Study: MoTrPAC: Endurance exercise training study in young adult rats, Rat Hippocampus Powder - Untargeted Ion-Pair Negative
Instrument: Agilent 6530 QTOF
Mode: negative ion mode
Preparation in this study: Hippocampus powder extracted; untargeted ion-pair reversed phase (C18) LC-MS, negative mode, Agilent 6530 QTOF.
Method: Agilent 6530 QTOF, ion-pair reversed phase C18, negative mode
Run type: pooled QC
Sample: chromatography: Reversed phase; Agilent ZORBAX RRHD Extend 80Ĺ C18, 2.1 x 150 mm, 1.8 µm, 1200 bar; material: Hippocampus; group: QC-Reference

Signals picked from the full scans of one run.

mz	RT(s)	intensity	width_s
575.257	945	1.2e3	5
801.428	945	1.1e3	4
496.230	946	3.9e3	7
493.256	946	3.5e3	6
547.474	946	3.0e3	5
887.573	946	1.7e3	6
399.323	946	1.3e3	17
628.320	946	1.2e3	6
465.296	946	1.1e3	6
937.587	946	9.7e2	6
554.007	947	2.1e3	17
635.525	947	1.9e3	3
654.436	947	1.6e3	4
757.312	947	1.4e3	6
655.435	947	1.3e3	6
651.458	947	1.3e3	5
798.276	947	1.3e3	7
713.296	947	1.2e3	6
746.385	947	1.1e3	7
480.925	947	1.0e3	6
790.595	948	3.3e3	6
390.001	948	2.9e3	13
619.471	948	2.3e3	7
513.242	948	1.9e3	5
1108.716	948	1.7e3	4
557.455	948	1.4e3	5
437.189	948	1.4e3	6
1193.692	948	1.3e3	4
883.251	948	1.2e3	6
559.955	948	1.1e3	16
468.284	948	1.1e3	12
598.219	948	9.6e2	4
434.213	949	3.6e3	6
431.239	949	3.5e3	6
584.340	949	1.3e3	12
548.346	949	1.2e3	4
496.305	949	1.2e3	29
519.191	949	1.2e3	5
465.316	949	1.2e3	12
63.994	949	1.0e3	19
672.335	949	9.7e2	6
805.624	949	9.7e2	15
401.899	950	2.4e3	20
551.032	950	2.1e3	16
513.992	950	2.0e3	13
511.017	950	1.7e3	16
516.217	950	1.7e3	6
953.042	950	1.6e3	15
728.596	950	1.6e3	17
636.009	950	1.3e3	17
481.125	950	1.0e3	12
317.248	951	1.9e3	4
477.953	951	1.8e3	15
823.613	951	1.3e3	21
593.020	951	1.3e3	16
638.985	951	1.3e3	13
811.599	951	1.2e3	22
675.021	951	1.2e3	16
641.960	951	9.9e2	15
566.382	952	4.0e3	7
231.944	952	2.2e3	15
491.320	952	2.1e3	11
598.969	952	1.8e3	13
868.065	952	1.3e3	34
492.322	952	1.2e3	15
387.026	953	3.9e3	17
486.877	953	3.3e3	15
727.592	953	2.8e3	18
677.998	953	1.9e3	13
392.976	953	1.8e3	9
556.982	953	1.7e3	13
657.485	953	1.6e3	5
877.497	953	1.6e3	5
610.375	953	1.5e3	7
712.439	953	1.4e3	5
656.472	953	1.2e3	16
633.036	953	1.2e3	14
611.371	953	1.1e3	7
824.289	953	1.1e3	5
593.478	954	2.8e3	15
715.415	954	2.3e3	6
1122.998	954	1.7e3	14
557.208	954	1.7e3	6
410.162	954	1.5e3	21
627.364	954	1.5e3	6
433.332	954	1.3e3	5
683.946	954	1.2e3	14
601.944	954	1.1e3	13
495.140	954	1.1e3	12
729.595	954	1.0e3	19
469.029	955	3.6e3	16
475.205	955	3.2e3	6
474.979	955	2.4e3	16
551.259	955	2.2e3	5
554.234	955	2.2e3	6
595.996	955	1.8e3	14
727.642	955	1.6e3	17
1038.018	955	1.6e3	12
316.922	955	1.5e3	13
624.389	955	1.3e3	7
